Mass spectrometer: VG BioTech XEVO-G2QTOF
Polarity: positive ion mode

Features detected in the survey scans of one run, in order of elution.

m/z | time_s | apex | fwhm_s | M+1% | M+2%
511.207 | 346 | 2.1e2 | 3 | - | -
130.964 | 346 | 1.8e2 | 6 | - | -
111.521 | 347 | 2.0e2 | 3 | - | -
547.185 | 347 | 1.9e2 | 4 | - | -
169.978 | 347 | 1.8e2 | 5 | - | -
184.983 | 347 | 2.2e2 | 9 | - | -
147.930 | 347 | 1.4e2 | 8 | - | -
600.199 | 348 | 1.7e2 | 3 | - | -
139.107 | 348 | 1.2e2 | 2 | - | -
186.955 | 348 | 2.6e2 | 4 | - | -
431.221 | 348 | 1.6e2 | 5 | - | -
639.183 | 348 | 1.6e2 | 2 | - | -
511.183 | 348 | 1.4e2 | 1 | - | -
171.993 | 348 | 1.3e2 | 3 | - | -
139.987 | 349 | 2.0e2 | 5 | - | -
157.121 | 349 | 1.2e2 | 5 | - | -
465.189 | 351 | 1.9e2 | 6 | - | -
581.216 | 351 | 1.4e2 | 6 | - | -
641.191 | 351 | 1.4e2 | 7 | - | -
749.117 | 352 | 2.3e2 | 8 | - | -
1122.368 | 352 | 1.9e2 | 5 | - | -
1234.355 | 352 | 1.9e2 | 4 | - | -
188.957 | 352 | 1.1e2 | 5 | - | -
1022.379 | 353 | 3.7e2 | 4 | - | -
513.202 | 354 | 3.1e2 | 5 | - | -
745.152 | 354 | 2.1e2 | 8 | - | -
169.123 | 357 | 1.8e2 | 11 | - | -
909.449 | 357 | 1.6e2 | 5 | - | -
209.154 | 357 | 1.2e2 | 8 | - | -
565.204 | 359 | 2.2e2 | 10 | - | -
295.237 | 359 | 1.2e2 | 9 | - | -
163.039 | 359 | 3.1e2 | 8 | - | -
171.992 | 359 | 1.4e2 | 6 | - | -
186.956 | 360 | 2.3e2 | 3 | - | -
128.951 | 360 | 1.9e2 | 5 | - | -
195.137 | 360 | 1.8e2 | 2 | - | -
663.266 | 360 | 1.4e2 | 1 | - | -
131.533 | 360 | 1.1e2 | 3 | - | -
662.255 | 360 | 3.3e2 | 2 | - | -
139.985 | 360 | 2.0e2 | 2 | - | -
512.188 | 360 | 1.4e2 | 2 | - | -
570.248 | 360 | 2.0e2 | 2 | - | -
158.003 | 360 | 2.0e2 | 3 | - | -
141.981 | 360 | 1.3e2 | 2 | - | -
564.196 | 361 | 3.5e2 | 7 | - | -
544.204 | 361 | 3.5e2 | 4 | - | -
567.155 | 361 | 1.6e2 | 3 | - | -
112.518 | 361 | 1.2e2 | 5 | - | -
239.164 | 361 | 1.1e2 | 2 | - | -
149.932 | 361 | 1.4e2 | 6 | - | -
550.207 | 361 | 1.2e2 | 2 | - | -
169.119 | 361 | 1.2e2 | 3 | - | -
492.171 | 362 | 2.7e2 | 2 | - | -
110.519 | 362 | 1.2e2 | 4 | - | -
133.101 | 362 | 1.6e2 | 4 | - | -
511.185 | 362 | 4.0e2 | 4 | - | -
570.230 | 362 | 1.8e2 | 2 | - | -
169.978 | 362 | 1.7e2 | 3 | - | -
947.778 | 362 | 1.5e2 | 2 | - | -
147.929 | 362 | 1.5e2 | 9 | - | -
169.974 | 363 | 2.4e2 | 3 | - | -
1082.335 | 363 | 1.2e2 | 3 | - | -
193.123 | 363 | 1.6e2 | 4 | - | -
209.152 | 363 | 1.4e2 | 2 | - | -
149.928 | 363 | 1.2e2 | 3 | - | -
398.338 | 363 | 1.2e2 | 1 | - | -
186.955 | 364 | 2.9e2 | 1 | - | -
113.016 | 364 | 1.7e2 | 1 | - | -
610.152 | 364 | 1.6e2 | 4 | - | -
610.167 | 364 | 1.6e2 | 2 | - | -
169.977 | 364 | 2.5e2 | 3 | - | -
171.137 | 364 | 1.9e2 | 3 | - | -
1263.217 | 364 | 1.2e2 | 3 | - | -
130.968 | 364 | 2.5e2 | 3 | - | -
157.122 | 364 | 1.2e2 | 3 | - | -
186.958 | 365 | 1.9e2 | 1 | - | -
1263.027 | 365 | 1.6e2 | 2 | - | -
223.990 | 365 | 1.6e2 | 7 | - | -
624.216 | 365 | 1.4e2 | 1 | - | -
947.414 | 365 | 1.9e2 | 1 | - | -
163.035 | 365 | 1.8e2 | 1 | - | -
1082.600 | 365 | 3.1e2 | 4 | - | -
622.209 | 365 | 1.6e2 | 2 | - | -
1082.162 | 365 | 1.6e2 | 2 | - | -
1083.029 | 365 | 2.0e2 | 3 | - | -
130.964 | 366 | 2.8e2 | 3 | - | -
130.008 | 366 | 1.6e2 | 2 | - | -
163.043 | 366 | 1.5e2 | 4 | - | -
142.124 | 366 | 1.2e2 | 5 | - | -
182.986 | 366 | 1.5e2 | 1 | - | -
182.962 | 366 | 1.2e2 | 3 | - | -
89.506 | 366 | 1.2e2 | 5 | - | -
1082.750 | 366 | 3.2e2 | 5 | - | -
947.295 | 366 | 2.4e2 | 1 | - | -
111.521 | 366 | 2.4e2 | 5 | - | -
622.197 | 366 | 2.0e2 | 6 | - | -
483.208 | 366 | 2.0e2 | 4 | - | -
483.251 | 366 | 1.8e2 | 1 | - | -
947.536 | 366 | 1.5e2 | 1 | - | -
195.135 | 366 | 1.5e2 | 1 | - | -
188.961 | 366 | 1.3e2 | 1 | - | -
158.007 | 366 | 1.8e2 | 2 | - | -
171.146 | 366 | 1.2e2 | 5 | - | -
213.150 | 366 | 1.5e2 | 2 | - | -
1082.325 | 367 | 2.9e2 | 1 | - | -
947.656 | 367 | 2.6e2 | 3 | - | -
624.190 | 367 | 2.1e2 | 3 | - | -
139.114 | 367 | 1.2e2 | 3 | - | -
147.930 | 367 | 1.2e2 | 1 | - | -
1082.609 | 367 | 3.3e2 | 4 | - | -
295.226 | 367 | 1.9e2 | 1 | - | -
1262.694 | 367 | 1.9e2 | 1 | - | -
483.194 | 367 | 1.5e2 | 5 | - | -
539.208 | 367 | 1.5e2 | 1 | - | -
1082.487 | 367 | 1.4e2 | 1 | - | -
148.061 | 367 | 1.2e2 | 7 | - | -
308.093 | 367 | 1.2e2 | 4 | - | -
593.203 | 367 | 1.7e2 | 4 | - | -
190.956 | 367 | 1.6e2 | 2 | - | -
169.124 | 367 | 1.3e2 | 4 | - | -
154.989 | 367 | 1.7e2 | 3 | - | -
229.118 | 367 | 1.5e2 | 3 | - | -
1083.309 | 367 | 1.4e2 | 3 | - | -
1082.767 | 367 | 1.7e2 | 3 | - | -
147.927 | 367 | 1.2e2 | 3 | - | -
1263.365 | 369 | 1.8e2 | 3 | - | -
113.016 | 369 | 1.8e2 | 5 | - | -
102.034 | 369 | 1.7e2 | 5 | - | -
947.538 | 369 | 1.4e2 | 2 | - | -
182.983 | 369 | 2.0e2 | 3 | - | -
223.984 | 369 | 1.4e2 | 3 | - | -
947.142 | 370 | 1.2e2 | 3 | - | -
560.289 | 370 | 2.8e2 | 3 | - | -
139.109 | 370 | 1.2e2 | 4 | - | -
497.217 | 370 | 2.8e2 | 3 | - | -
213.144 | 370 | 1.4e2 | 2 | - | -
169.975 | 370 | 3.3e2 | 3 | - | -
515.228 | 370 | 3.0e2 | 2 | - | -
111.519 | 370 | 1.7e2 | 2 | - | -
1262.737 | 370 | 1.7e2 | 1 | - | -
425.298 | 370 | 1.2e2 | 2 | - | -
1083.177 | 371 | 2.4e2 | 7 | - | -
553.196 | 371 | 1.1e2 | 1 | - | -
1082.908 | 371 | 1.4e2 | 4 | - | -
188.956 | 371 | 1.1e2 | 3 | - | -
226.178 | 371 | 3.5e2 | 2 | - | -
184.987 | 371 | 2.8e2 | 5 | - | -
1263.053 | 371 | 1.3e2 | 2 | - | -
1082.449 | 371 | 2.7e2 | 1 | - | -
169.981 | 371 | 1.4e2 | 1 | - | -
130.011 | 371 | 1.4e2 | 4 | - | -
1262.696 | 371 | 1.3e2 | 4 | - | -
110.019 | 371 | 3.8e2 | 12 | - | -
511.200 | 371 | 3.6e2 | 2 | - | -
128.948 | 371 | 2.9e2 | 2 | - | -
515.240 | 371 | 1.4e2 | 2 | - | -
209.154 | 372 | 1.5e2 | 3 | - | -
639.185 | 372 | 1.5e2 | 1 | - | -
186.959 | 372 | 1.4e2 | 2 | - | -
163.036 | 372 | 2.6e2 | 2 | - | -
1082.603 | 372 | 2.2e2 | 2 | - | -
147.929 | 372 | 1.9e2 | 1 | - | -
139.110 | 372 | 1.5e2 | 1 | - | -
1263.380 | 372 | 1.4e2 | 2 | - | -
171.147 | 372 | 2.1e2 | 2 | - | -
223.989 | 372 | 1.9e2 | 2 | - | -
449.102 | 372 | 1.3e2 | 3 | - | -
1082.888 | 373 | 2.6e2 | 2 | - | -
1263.189 | 373 | 1.4e2 | 2 | - | -
184.982 | 373 | 2.1e2 | 5 | - | -
567.157 | 373 | 1.5e2 | 3 | - | -
1082.904 | 373 | 1.5e2 | 2 | - | -
512.207 | 373 | 1.4e2 | 3 | - | -
227.162 | 373 | 1.3e2 | 2 | - | -
541.207 | 373 | 2.0e2 | 2 | 26 | -
147.932 | 373 | 1.7e2 | 3 | - | -
153.127 | 373 | 2.5e2 | 4 | - | -
158.003 | 373 | 1.8e2 | 4 | - | -
441.302 | 373 | 1.3e2 | 2 | - | -
186.950 | 373 | 1.2e2 | 2 | - | -
142.123 | 374 | 1.2e2 | 2 | - | -
169.123 | 374 | 2.6e2 | 4 | - | -
186.955 | 374 | 2.0e2 | 5 | - | -
1083.317 | 374 | 1.5e2 | 2 | - | -
295.221 | 374 | 2.1e2 | 3 | - | -
1263.220 | 374 | 1.7e2 | 3 | - | -
355.102 | 374 | 1.6e2 | 2 | - | -
609.178 | 374 | 1.2e2 | 2 | - | -
171.994 | 374 | 1.2e2 | 2 | - | -
1262.863 | 374 | 1.2e2 | 1 | - | -
308.094 | 374 | 1.2e2 | 2 | - | -
676.220 | 374 | 1.6e2 | 2 | - | -
1082.321 | 375 | 2.6e2 | 2 | - | -
154.989 | 375 | 2.0e2 | 5 | - | -
89.507 | 375 | 1.1e2 | 4 | - | -
1082.465 | 375 | 1.8e2 | 2 | - | -
171.145 | 375 | 1.2e2 | 2 | - | -
139.987 | 375 | 2.7e2 | 4 | - | -
90.505 | 375 | 2.6e2 | 6 | - | -
1083.034 | 376 | 4.0e2 | 2 | - | -
